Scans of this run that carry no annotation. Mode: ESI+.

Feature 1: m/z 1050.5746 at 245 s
productMz = np.array([462.271, 480.282, 481.283, 482.284, 496.277, 497.280, 498.256, 498.296, 499.292, 501.306, 514.287, 516.295, 517.310, 532.230, 532.300, 533.297, 535.328, 538.282, 556.221, 559.320, 1031.574, 1032.600])
height = np.array([12, 100, 20, 15, 18, 14, 10, 22, 12, 13, 23, 13, 10, 10, 73, 48, 19, 29, 11, 10, 22, 19])

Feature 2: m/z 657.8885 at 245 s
productMz = np.array([126.023, 213.123, 213.163, 227.176, 245.117, 266.163, 275.204, 284.171, 285.177, 292.202, 337.251, 355.263, 397.700, 462.271, 463.274, 478.270, 480.282, 481.287, 482.275, 496.271, 498.294, 569.303])
height = np.array([14, 5, 8, 11, 8, 5, 10, 100, 16, 8, 10, 8, 5, 24, 9, 8, 50, 15, 8, 10, 9, 10])

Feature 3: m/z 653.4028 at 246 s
productMz = np.array([120.079, 126.000, 126.028, 189.072, 199.179, 208.064, 227.176, 275.210, 276.211, 284.169, 337.254, 355.261, 398.740, 461.252, 462.272, 463.294, 480.283, 481.288, 496.287, 498.286, 569.305, 570.210])
height = np.array([7, 4, 9, 6, 20, 5, 6, 100, 15, 11, 11, 8, 6, 5, 16, 6, 45, 19, 13, 11, 7, 7])

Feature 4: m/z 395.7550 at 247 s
productMz = np.array([84.086, 86.098, 126.027, 129.106, 147.121, 159.115, 169.094, 173.129, 175.117, 191.063, 191.125, 199.179, 208.065, 227.098, 227.178, 241.162, 257.197, 275.209, 276.209, 337.250, 355.262, 384.196])
height = np.array([18, 21, 23, 18, 15, 15, 11, 11, 31, 10, 11, 32, 16, 11, 18, 11, 11, 100, 17, 18, 13, 15])

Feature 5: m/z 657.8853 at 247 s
productMz = np.array([126.024, 147.113, 173.091, 199.182, 215.150, 227.179, 275.206, 284.173, 285.175, 288.202, 292.200, 298.212, 337.245, 462.274, 478.257, 480.230, 480.284, 481.277, 496.280, 498.269, 499.299, 569.316])
height = np.array([10, 4, 4, 5, 6, 14, 16, 100, 34, 8, 8, 5, 7, 18, 7, 4, 43, 13, 7, 14, 5, 10])

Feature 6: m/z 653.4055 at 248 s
productMz = np.array([116.072, 126.023, 143.120, 199.181, 227.178, 275.174, 275.210, 276.213, 337.258, 389.156, 398.242, 462.273, 478.261, 480.284, 481.287, 496.279, 497.279, 498.281, 552.217, 569.309, 570.220, 570.242])
height = np.array([4, 20, 6, 10, 7, 7, 100, 12, 11, 9, 5, 15, 5, 37, 11, 9, 7, 8, 7, 12, 7, 8])

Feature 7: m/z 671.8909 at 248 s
productMz = np.array([126.020, 175.119, 177.053, 201.123, 247.080, 258.142, 292.201, 303.213, 304.221, 312.180, 313.181, 315.186, 337.254, 355.259, 462.265, 463.282, 478.263, 480.274, 481.286, 482.297, 496.282, 498.293])
height = np.array([5, 5, 4, 4, 4, 4, 4, 12, 5, 100, 14, 4, 5, 8, 14, 8, 6, 31, 8, 5, 9, 5])

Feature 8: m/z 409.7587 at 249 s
productMz = np.array([84.084, 126.023, 129.102, 136.081, 145.100, 147.118, 159.109, 161.131, 169.099, 175.116, 176.119, 177.058, 187.112, 208.059, 227.145, 286.190, 303.215, 304.217, 319.247, 337.257, 353.252, 355.262])
height = np.array([4, 20, 5, 5, 4, 13, 5, 6, 5, 21, 5, 4, 5, 5, 5, 10, 100, 15, 5, 4, 5, 10])

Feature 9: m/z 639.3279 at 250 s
productMz = np.array([116.072, 120.082, 126.028, 187.145, 218.102, 251.146, 261.121, 261.163, 263.137, 264.142, 265.153, 279.138, 293.150, 295.165, 297.149, 313.180, 323.160, 331.185, 341.173, 359.181, 470.240, 585.298])
height = np.array([37, 14, 14, 26, 18, 18, 13, 12, 100, 19, 30, 39, 19, 76, 15, 40, 42, 37, 28, 17, 12, 12])

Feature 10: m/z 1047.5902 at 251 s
productMz = np.array([126.021, 275.211, 303.215, 460.251, 462.257, 463.272, 478.267, 479.260, 480.280, 496.276, 497.280, 498.274, 499.292, 514.291, 515.293, 516.282, 517.295, 531.352, 532.297, 533.300, 534.300, 536.273])
height = np.array([9, 5, 5, 17, 8, 6, 95, 39, 22, 99, 33, 20, 7, 79, 23, 13, 7, 10, 100, 21, 11, 14])

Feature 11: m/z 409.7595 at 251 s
productMz = np.array([101.073, 116.073, 126.021, 129.102, 146.129, 147.043, 147.113, 157.108, 159.098, 171.069, 175.120, 177.057, 199.155, 202.092, 208.062, 233.153, 235.147, 286.189, 303.215, 335.227, 337.254, 353.249])
height = np.array([8, 7, 13, 7, 6, 10, 11, 6, 10, 6, 21, 42, 6, 6, 8, 6, 11, 15, 100, 7, 10, 7])

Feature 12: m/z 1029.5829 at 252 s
productMz = np.array([126.024, 460.256, 461.261, 462.272, 463.274, 464.285, 478.267, 479.270, 480.282, 481.284, 482.282, 496.277, 497.280, 498.291, 499.295, 500.292, 512.276, 514.287, 515.295, 516.303, 517.300, 532.298])
height = np.array([3, 14, 7, 26, 11, 6, 39, 10, 41, 12, 4, 100, 30, 36, 13, 4, 3, 37, 10, 15, 4, 5])

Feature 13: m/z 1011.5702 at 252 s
productMz = np.array([126.024, 337.249, 460.255, 461.259, 462.270, 463.275, 464.286, 465.288, 478.267, 479.269, 480.282, 481.286, 482.289, 483.298, 496.275, 497.279, 498.290, 499.292, 500.296, 514.286, 515.291, 516.302])
height = np.array([3, 3, 11, 5, 26, 6, 47, 13, 41, 9, 38, 10, 6, 3, 100, 27, 54, 10, 4, 26, 7, 8])

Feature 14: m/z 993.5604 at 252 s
productMz = np.array([126.023, 337.254, 450.279, 460.256, 461.271, 462.267, 463.271, 464.285, 465.296, 466.288, 478.270, 479.261, 480.280, 481.290, 482.289, 496.276, 497.276, 498.291, 499.298, 500.296, 514.287, 518.300])
height = np.array([7, 5, 4, 7, 5, 25, 7, 51, 9, 4, 36, 7, 22, 10, 7, 100, 25, 58, 8, 7, 3, 3])

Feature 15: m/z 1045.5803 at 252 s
productMz = np.array([460.255, 462.268, 463.279, 464.291, 465.288, 478.264, 479.264, 480.282, 481.285, 494.260, 496.272, 497.278, 498.291, 499.301, 500.302, 512.281, 514.284, 516.304, 531.324, 532.303, 533.290, 536.306])
height = np.array([29, 83, 16, 37, 15, 69, 19, 47, 28, 13, 100, 21, 89, 13, 19, 13, 35, 47, 13, 36, 14, 14])

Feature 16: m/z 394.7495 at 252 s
productMz = np.array([84.081, 120.083, 126.027, 129.102, 135.119, 147.113, 156.092, 159.119, 183.120, 187.147, 195.121, 208.063, 209.128, 211.152, 211.179, 227.142, 257.198, 258.183, 275.208, 276.209, 337.242, 353.248])
height = np.array([18, 8, 13, 25, 9, 10, 11, 12, 9, 8, 10, 11, 11, 8, 8, 10, 12, 11, 100, 22, 9, 10])

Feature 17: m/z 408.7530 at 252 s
productMz = np.array([110.074, 120.086, 175.121, 177.053, 177.125, 185.165, 187.156, 199.137, 201.124, 213.161, 217.165, 225.168, 230.066, 235.150, 237.141, 263.159, 265.152, 272.165, 303.215, 304.224, 312.162, 337.245])
height = np.array([11, 11, 33, 13, 11, 6, 8, 6, 11, 10, 6, 10, 6, 7, 11, 7, 7, 8, 100, 29, 8, 9])

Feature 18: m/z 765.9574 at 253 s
productMz = np.array([337.255, 338.263, 460.260, 462.197, 462.272, 463.275, 464.288, 465.286, 466.282, 478.262, 480.282, 481.238, 481.287, 482.292, 496.282, 498.294, 499.295, 500.298, 514.293, 516.305, 517.310, 518.305])
height = np.array([14, 3, 3, 4, 100, 29, 20, 4, 3, 6, 73, 2, 20, 7, 4, 62, 20, 7, 4, 32, 9, 3])

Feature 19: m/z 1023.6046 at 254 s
productMz = np.array([462.224, 462.273, 463.279, 464.284, 480.283, 481.287, 482.273, 496.280, 497.287, 498.294, 499.290, 500.295, 514.292, 516.303, 517.313, 518.309, 1013.592, 1014.606, 1015.606, 1016.606, 1017.616, 1018.621])
height = np.array([5, 38, 10, 6, 58, 13, 6, 19, 6, 87, 25, 9, 8, 100, 37, 14, 7, 4, 26, 15, 11, 4])

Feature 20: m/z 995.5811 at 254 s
productMz = np.array([303.218, 337.253, 404.258, 435.269, 458.303, 459.308, 462.271, 463.281, 464.290, 465.292, 478.275, 480.285, 481.284, 482.291, 496.289, 497.287, 498.293, 499.301, 500.300, 516.307, 517.319, 722.931])
height = np.array([9, 9, 7, 9, 7, 8, 100, 30, 68, 11, 12, 61, 20, 30, 15, 9, 76, 18, 12, 25, 9, 6])

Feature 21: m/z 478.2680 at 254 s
productMz = np.array([105.076, 107.087, 126.023, 133.105, 145.104, 157.106, 159.119, 169.103, 183.118, 185.133, 199.150, 208.064, 209.134, 213.165, 227.145, 227.180, 229.161, 241.202, 295.247, 319.243, 337.253, 462.275])
height = np.array([22, 26, 100, 21, 25, 25, 39, 21, 42, 36, 50, 44, 65, 33, 57, 34, 25, 23, 22, 43, 64, 46])

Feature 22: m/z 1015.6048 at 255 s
productMz = np.array([337.252, 338.258, 462.189, 462.272, 463.274, 464.279, 465.276, 475.326, 480.284, 481.285, 482.282, 488.316, 493.296, 494.285, 498.293, 499.295, 500.288, 501.285, 502.285, 516.303, 517.307, 518.300])
height = np.array([7, 3, 2, 100, 33, 14, 3, 2, 82, 20, 9, 3, 4, 4, 76, 19, 7, 4, 3, 32, 9, 2])

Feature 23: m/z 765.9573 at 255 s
productMz = np.array([126.024, 319.245, 337.253, 338.266, 462.271, 463.271, 464.277, 465.286, 480.282, 481.287, 482.277, 493.276, 494.281, 497.280, 498.293, 499.293, 500.285, 501.338, 503.334, 504.330, 516.303, 517.305])
height = np.array([3, 2, 10, 3, 100, 29, 8, 7, 51, 17, 8, 6, 3, 3, 50, 17, 6, 4, 3, 3, 22, 8])

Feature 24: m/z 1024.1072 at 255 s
productMz = np.array([462.273, 463.281, 464.269, 480.286, 481.288, 482.271, 493.287, 494.277, 496.276, 497.294, 498.298, 499.296, 500.293, 504.284, 509.273, 516.299, 517.308, 518.288, 1015.593, 1016.603, 1017.621, 1018.608])
height = np.array([29, 11, 7, 42, 20, 9, 27, 11, 7, 7, 100, 17, 17, 6, 9, 80, 27, 11, 26, 21, 14, 7])

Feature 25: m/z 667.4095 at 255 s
productMz = np.array([132.101, 159.128, 165.092, 175.119, 276.184, 291.131, 303.218, 304.215, 305.215, 320.245, 322.218, 337.258, 338.256, 383.146, 462.267, 463.278, 464.273, 480.280, 481.295, 498.308, 516.312, 533.327])
height = np.array([3, 3, 3, 3, 4, 3, 100, 12, 3, 3, 3, 9, 4, 3, 65, 21, 4, 21, 6, 5, 5, 3])

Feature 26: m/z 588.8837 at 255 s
productMz = np.array([126.018, 129.139, 146.166, 147.169, 208.061, 213.162, 227.147, 229.157, 319.243, 337.258, 338.265, 462.194, 462.272, 463.272, 464.270, 471.234, 480.234, 480.286, 481.288, 498.294, 501.297, 516.308])
height = np.array([2, 3, 100, 9, 3, 2, 2, 2, 2, 12, 2, 2, 51, 16, 3, 2, 2, 16, 3, 7, 2, 3])

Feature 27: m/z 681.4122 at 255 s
productMz = np.array([147.115, 166.118, 199.190, 200.186, 201.116, 239.110, 331.223, 332.221, 333.186, 336.193, 337.254, 338.267, 352.160, 426.712, 462.269, 463.271, 464.271, 480.277, 481.280, 498.278, 500.216, 597.827])
height = np.array([5, 6, 5, 5, 9, 7, 45, 11, 12, 6, 11, 9, 5, 7, 100, 36, 11, 26, 13, 7, 10, 7])

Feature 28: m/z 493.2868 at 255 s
productMz = np.array([119.053, 126.025, 129.103, 147.050, 155.076, 155.120, 156.113, 171.038, 171.151, 209.139, 214.192, 229.206, 230.204, 247.079, 251.069, 252.078, 253.086, 265.088, 319.244, 337.252, 462.257, 493.288])
height = np.array([14, 14, 19, 9, 9, 50, 9, 9, 10, 11, 10, 16, 15, 16, 38, 10, 12, 100, 10, 14, 10, 50])

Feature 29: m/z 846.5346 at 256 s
productMz = np.array([146.166, 147.171, 333.191, 337.252, 462.271, 463.276, 464.264, 480.182, 480.280, 481.285, 482.285, 498.294, 499.291, 500.286, 516.302, 517.304, 518.303, 660.382, 661.462, 662.463, 663.468, 664.470])
height = np.array([83, 11, 5, 8, 92, 25, 9, 3, 58, 26, 6, 82, 26, 10, 37, 11, 3, 4, 100, 39, 17, 3])

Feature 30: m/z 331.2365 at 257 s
productMz = np.array([105.072, 112.115, 126.023, 129.103, 129.138, 133.102, 143.086, 146.166, 147.123, 157.101, 171.122, 175.116, 175.147, 183.120, 199.153, 209.134, 213.163, 223.148, 227.143, 227.184, 241.198, 319.243])
height = np.array([14, 33, 26, 9, 10, 15, 18, 100, 9, 15, 11, 14, 9, 10, 21, 28, 21, 19, 19, 9, 14, 24])

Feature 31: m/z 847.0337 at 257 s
productMz = np.array([112.112, 146.166, 147.172, 333.196, 337.247, 462.269, 463.270, 464.273, 480.279, 481.284, 482.280, 498.292, 499.300, 500.282, 516.305, 517.304, 661.464, 662.412, 662.465, 663.419, 663.464, 667.376])
height = np.array([5, 60, 4, 5, 5, 100, 24, 8, 65, 10, 5, 43, 14, 6, 19, 6, 69, 4, 26, 5, 8, 4])

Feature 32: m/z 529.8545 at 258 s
productMz = np.array([120.081, 126.021, 129.116, 148.003, 183.143, 208.062, 213.162, 229.158, 230.161, 243.121, 243.171, 263.138, 272.208, 272.704, 337.256, 355.162, 462.274, 463.278, 480.281, 484.259, 498.270, 522.277])
height = np.array([11, 8, 7, 7, 6, 11, 9, 6, 12, 7, 10, 7, 9, 14, 16, 21, 100, 7, 20, 8, 14, 7])

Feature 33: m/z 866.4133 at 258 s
productMz = np.array([126.029, 168.072, 211.153, 219.119, 227.143, 312.191, 333.193, 337.253, 338.253, 350.208, 397.110, 462.267, 463.272, 464.277, 480.285, 481.278, 498.286, 520.798, 701.413, 702.459, 703.398, 866.409])
height = np.array([8, 7, 6, 7, 14, 6, 13, 31, 7, 9, 7, 100, 30, 18, 62, 11, 15, 6, 11, 7, 9, 18])

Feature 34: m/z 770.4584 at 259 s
productMz = np.array([319.239, 337.256, 338.257, 462.269, 463.276, 464.275, 480.281, 481.282, 482.280, 498.292, 499.296, 500.295, 512.308, 512.812, 516.302, 517.303, 518.304])
height = np.array([1, 11, 2, 100, 24, 4, 74, 14, 2, 61, 14, 3, 1, 2, 32, 7, 1])

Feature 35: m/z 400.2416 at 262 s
productMz = np.array([112.084, 115.087, 120.081, 121.083, 129.105, 143.120, 147.108, 157.094, 159.073, 171.113, 173.128, 175.120, 185.096, 197.103, 212.141, 217.137, 218.136, 242.152, 255.145, 272.173, 297.185, 313.195])
height = np.array([9, 9, 100, 15, 9, 57, 13, 14, 9, 10, 19, 11, 24, 10, 15, 12, 13, 8, 34, 10, 9, 14])

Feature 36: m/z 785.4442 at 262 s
productMz = np.array([199.170, 319.236, 337.249, 462.214, 462.270, 463.274, 464.272, 480.282, 481.285, 498.291, 499.295, 500.292, 516.266, 516.305, 520.265, 521.270, 533.324, 538.285, 539.285, 544.335, 661.395, 783.468])
height = np.array([6, 5, 24, 5, 100, 35, 8, 35, 16, 27, 17, 8, 6, 18, 8, 5, 10, 60, 25, 6, 5, 7])

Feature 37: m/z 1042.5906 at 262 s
productMz = np.array([225.165, 355.270, 403.253, 462.274, 463.257, 480.280, 481.282, 498.287, 499.290, 516.295, 517.269, 517.307, 518.327, 533.322, 538.285, 539.324, 540.328, 1007.001, 1013.584, 1031.595, 1032.593, 1033.603])
height = np.array([6, 7, 6, 49, 11, 43, 22, 55, 26, 48, 15, 14, 7, 7, 15, 12, 7, 6, 6, 100, 50, 26])

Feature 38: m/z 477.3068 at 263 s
productMz = np.array([120.082, 126.023, 147.113, 149.132, 199.146, 199.181, 200.181, 208.062, 209.134, 213.162, 227.143, 227.175, 229.159, 241.156, 243.176, 284.123, 295.238, 319.238, 337.252, 369.213, 397.204, 462.266])
height = np.array([8, 20, 8, 7, 21, 42, 12, 31, 9, 17, 24, 58, 9, 8, 7, 17, 7, 20, 65, 9, 14, 100])

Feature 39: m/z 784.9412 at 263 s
productMz = np.array([268.150, 337.251, 462.268, 463.219, 463.278, 464.262, 465.272, 480.239, 480.282, 481.282, 482.277, 498.240, 498.298, 499.289, 516.304, 517.311, 520.261, 521.292, 538.287, 539.289, 539.342, 540.284])
height = np.array([5, 15, 100, 5, 20, 6, 8, 7, 48, 26, 11, 5, 38, 12, 23, 9, 8, 6, 62, 14, 6, 11])

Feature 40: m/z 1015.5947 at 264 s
productMz = np.array([337.253, 338.262, 420.216, 462.269, 463.270, 464.276, 465.291, 480.208, 480.281, 481.283, 482.280, 498.291, 499.291, 500.284, 501.287, 502.299, 516.304, 517.309, 518.284, 754.759, 994.615, 1013.595])
height = np.array([12, 3, 2, 100, 29, 7, 3, 3, 66, 19, 8, 64, 14, 7, 3, 2, 24, 7, 3, 2, 2, 3])

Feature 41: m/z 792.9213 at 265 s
productMz = np.array([155.081, 213.157, 215.148, 276.164, 319.236, 337.245, 338.255, 415.192, 462.267, 463.277, 464.271, 480.290, 481.280, 482.301, 497.279, 498.298, 499.300, 500.304, 516.303, 518.307, 533.296, 628.385])
height = np.array([6, 5, 12, 6, 6, 21, 11, 6, 100, 24, 25, 48, 12, 17, 6, 20, 15, 7, 26, 7, 7, 6])

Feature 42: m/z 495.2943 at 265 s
productMz = np.array([126.023, 159.116, 199.149, 208.065, 209.130, 211.150, 213.165, 219.153, 225.167, 227.144, 227.180, 241.195, 255.174, 274.109, 319.242, 337.254, 352.159, 355.268, 462.205, 462.269, 463.275, 480.281])
height = np.array([16, 4, 6, 14, 5, 3, 6, 3, 4, 18, 4, 4, 2, 3, 20, 55, 4, 2, 5, 100, 6, 15])

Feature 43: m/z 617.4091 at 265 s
productMz = np.array([86.091, 129.140, 203.220, 204.223, 208.066, 241.198, 264.140, 279.134, 309.173, 311.153, 319.239, 337.249, 462.264, 463.271, 464.255, 480.264, 481.304, 498.269, 539.262, 558.019, 567.320, 571.972])
height = np.array([7, 7, 100, 18, 9, 12, 7, 7, 7, 9, 7, 17, 70, 18, 10, 21, 14, 9, 7, 7, 7, 8])

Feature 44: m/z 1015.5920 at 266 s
productMz = np.array([337.217, 337.250, 338.264, 462.269, 463.276, 464.274, 480.280, 481.283, 482.285, 483.302, 484.305, 487.347, 498.290, 499.296, 500.297, 516.305, 517.311, 518.303, 998.621, 1009.558, 1013.586, 1015.603])
height = np.array([2, 10, 8, 100, 31, 8, 82, 17, 9, 3, 3, 3, 60, 22, 4, 30, 10, 5, 2, 3, 3, 3])

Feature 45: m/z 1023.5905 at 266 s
productMz = np.array([374.205, 462.271, 463.278, 464.273, 480.276, 481.281, 482.290, 498.222, 498.287, 499.294, 500.280, 501.309, 504.281, 505.264, 516.301, 517.306, 847.833, 1013.532, 1013.608, 1014.596, 1015.590, 1016.596])
height = np.array([7, 47, 13, 23, 44, 16, 8, 7, 100, 20, 12, 7, 7, 7, 93, 24, 7, 9, 31, 13, 31, 12])

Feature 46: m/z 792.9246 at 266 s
productMz = np.array([243.136, 319.245, 326.201, 337.249, 351.202, 451.286, 462.263, 463.264, 464.269, 480.275, 481.127, 481.291, 482.253, 498.190, 498.287, 499.288, 500.301, 515.226, 516.296, 538.288, 539.304, 680.291])
height = np.array([6, 5, 6, 19, 6, 6, 100, 14, 10, 42, 9, 16, 10, 7, 54, 11, 7, 5, 14, 5, 6, 5])

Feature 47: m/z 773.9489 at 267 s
productMz = np.array([319.239, 337.252, 338.256, 462.267, 463.271, 464.270, 465.270, 480.278, 481.280, 482.278, 483.276, 498.288, 499.293, 500.289, 501.291, 516.298, 517.301, 518.298])
height = np.array([1, 9, 3, 100, 30, 9, 1, 73, 20, 6, 1, 66, 20, 5, 1, 33, 11, 4])

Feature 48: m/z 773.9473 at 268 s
productMz = np.array([319.242, 337.252, 338.256, 462.267, 463.270, 464.267, 465.269, 480.277, 481.280, 482.276, 483.282, 498.288, 499.292, 500.290, 516.299, 517.301, 518.297])
height = np.array([2, 8, 2, 100, 29, 8, 3, 72, 20, 6, 1, 71, 19, 6, 39, 10, 3])

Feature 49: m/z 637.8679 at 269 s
productMz = np.array([86.096, 120.082, 171.145, 199.144, 199.179, 200.185, 213.163, 215.141, 227.174, 228.178, 326.242, 327.244, 362.209, 376.221, 397.317, 425.313, 426.315, 462.265, 463.275, 489.308, 560.375, 588.383])
height = np.array([8, 4, 8, 15, 46, 5, 5, 4, 100, 12, 50, 11, 5, 8, 7, 17, 4, 10, 5, 6, 4, 4])

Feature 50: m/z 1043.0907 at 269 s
productMz = np.array([462.263, 463.266, 480.274, 481.282, 482.278, 498.247, 498.290, 499.290, 500.286, 516.300, 517.253, 517.300, 518.300, 533.331, 534.334, 538.273, 539.284, 1031.592, 1032.594, 1033.595, 1034.623, 1036.583])
height = np.array([30, 11, 61, 13, 9, 10, 73, 20, 14, 100, 5, 19, 10, 21, 13, 34, 12, 99, 39, 34, 7, 6])

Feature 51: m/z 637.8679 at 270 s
productMz = np.array([116.068, 136.075, 171.147, 185.173, 199.143, 199.181, 200.139, 227.137, 227.176, 228.179, 229.154, 263.134, 281.220, 326.247, 327.250, 390.248, 397.326, 425.319, 462.267, 480.292, 489.307, 498.289])
height = np.array([5, 8, 9, 4, 11, 50, 6, 7, 100, 12, 9, 5, 10, 44, 11, 5, 5, 14, 19, 6, 6, 4])

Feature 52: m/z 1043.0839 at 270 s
productMz = np.array([337.238, 462.264, 463.267, 480.276, 481.280, 482.258, 498.286, 499.230, 499.286, 500.292, 516.244, 516.299, 517.300, 533.330, 538.278, 539.284, 1031.464, 1031.592, 1032.448, 1032.590, 1033.589, 1034.605])
height = np.array([7, 43, 11, 43, 22, 4, 68, 5, 10, 11, 5, 78, 23, 27, 23, 6, 5, 100, 4, 43, 27, 8])

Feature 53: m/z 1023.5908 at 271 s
productMz = np.array([337.248, 462.261, 463.277, 464.273, 480.278, 481.277, 498.288, 499.291, 500.287, 503.243, 506.263, 508.255, 516.298, 517.297, 518.299, 538.289, 996.591, 1013.495, 1013.584, 1014.583, 1015.574, 1016.581])
height = np.array([7, 43, 12, 13, 67, 22, 83, 41, 11, 8, 7, 6, 100, 26, 11, 7, 6, 7, 20, 19, 22, 12])

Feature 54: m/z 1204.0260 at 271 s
productMz = np.array([207.062, 462.268, 463.267, 480.274, 498.287, 499.282, 500.284, 516.229, 516.301, 517.302, 518.291, 519.301, 540.308, 793.260, 942.985, 1013.593, 1031.596, 1032.591, 1033.586, 1034.570, 1035.599, 1051.169])
height = np.array([6, 10, 5, 22, 35, 11, 9, 4, 30, 8, 8, 5, 5, 5, 4, 5, 100, 85, 32, 9, 8, 5])

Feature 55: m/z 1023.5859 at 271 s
productMz = np.array([139.106, 192.072, 207.065, 337.246, 343.162, 462.266, 463.270, 479.286, 480.280, 481.280, 498.286, 499.297, 504.285, 516.294, 517.299, 518.319, 981.097, 1011.499, 1013.566, 1014.609, 1015.573, 1016.584])
height = np.array([7, 6, 6, 6, 6, 34, 19, 6, 52, 17, 100, 21, 7, 92, 32, 8, 7, 8, 24, 12, 16, 8])

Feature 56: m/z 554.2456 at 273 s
productMz = np.array([110.072, 120.078, 159.089, 169.104, 183.151, 198.087, 201.071, 201.125, 211.153, 213.163, 214.140, 216.131, 223.108, 249.113, 267.171, 270.100, 285.117, 338.266, 405.166, 462.270, 536.239, 554.247])
height = np.array([7, 9, 5, 4, 5, 4, 4, 5, 4, 6, 4, 4, 6, 4, 4, 4, 5, 5, 5, 6, 13, 100])

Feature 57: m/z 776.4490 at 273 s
productMz = np.array([319.242, 337.253, 338.255, 462.266, 463.270, 464.267, 465.267, 480.277, 481.279, 482.278, 483.278, 498.288, 499.292, 500.291, 501.294, 516.298, 517.301, 518.294])
height = np.array([1, 9, 3, 100, 29, 9, 1, 69, 21, 7, 1, 61, 18, 7, 1, 32, 9, 3])

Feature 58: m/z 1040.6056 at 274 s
productMz = np.array([207.066, 462.266, 463.276, 480.282, 481.279, 482.277, 498.284, 499.289, 516.303, 517.303, 518.309, 523.293, 524.249, 533.327, 534.314, 538.240, 538.280, 1031.596, 1032.595, 1033.615, 1034.574, 1036.607])
height = np.array([8, 25, 13, 63, 14, 8, 55, 19, 91, 19, 11, 9, 12, 20, 10, 8, 23, 100, 73, 23, 12, 9])

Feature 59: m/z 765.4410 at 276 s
productMz = np.array([243.133, 319.244, 320.202, 337.255, 338.259, 462.266, 463.275, 464.270, 465.266, 480.201, 480.279, 481.279, 482.269, 498.242, 498.289, 499.290, 500.253, 500.282, 516.302, 517.301, 538.283, 637.327])
height = np.array([4, 5, 6, 17, 6, 100, 32, 16, 4, 5, 80, 19, 9, 4, 45, 13, 5, 9, 22, 12, 5, 4])

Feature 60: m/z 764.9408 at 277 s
productMz = np.array([86.102, 147.111, 203.102, 208.054, 249.136, 337.247, 366.179, 462.200, 462.267, 463.267, 464.258, 480.274, 481.286, 482.270, 496.283, 498.291, 499.293, 500.279, 508.767, 516.303, 517.305, 626.287])
height = np.array([5, 5, 5, 7, 5, 6, 5, 8, 100, 40, 16, 32, 21, 11, 6, 57, 20, 6, 5, 18, 5, 5])

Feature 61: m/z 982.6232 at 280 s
productMz = np.array([126.021, 207.055, 215.144, 229.155, 337.256, 338.252, 355.255, 413.285, 430.294, 431.300, 462.264, 463.273, 464.268, 465.288, 480.278, 481.278, 482.280, 498.286, 499.289, 500.293, 516.301, 517.307])
height = np.array([4, 5, 5, 4, 11, 4, 4, 4, 11, 5, 100, 26, 11, 4, 96, 34, 7, 65, 13, 7, 32, 12])

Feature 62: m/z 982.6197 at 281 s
productMz = np.array([180.092, 207.067, 229.153, 337.254, 338.256, 356.264, 412.273, 413.312, 430.294, 462.178, 462.262, 463.262, 464.276, 480.275, 481.276, 482.293, 498.283, 499.300, 500.294, 515.303, 516.297, 520.268])
height = np.array([7, 7, 8, 23, 6, 6, 6, 6, 16, 7, 95, 20, 8, 100, 35, 10, 54, 35, 6, 6, 36, 8])

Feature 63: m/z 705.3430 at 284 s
productMz = np.array([120.081, 126.022, 134.061, 136.073, 146.059, 162.055, 163.053, 177.059, 187.146, 190.048, 191.047, 199.141, 205.103, 208.059, 209.065, 211.142, 229.157, 259.094, 337.250, 355.264, 462.264, 480.279])
height = np.array([5, 12, 4, 5, 6, 40, 6, 4, 5, 47, 5, 4, 4, 100, 12, 5, 5, 4, 8, 7, 13, 7])

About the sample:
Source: Mus musculus
Mass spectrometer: maXis
Method: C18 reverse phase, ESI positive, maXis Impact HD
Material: ileum
Health: healthy
Background: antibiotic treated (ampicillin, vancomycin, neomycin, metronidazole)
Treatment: gavage of Glycocholic acid
Extract: methanol-water (7:3)
Data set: Antibiotic Mice All Tissue
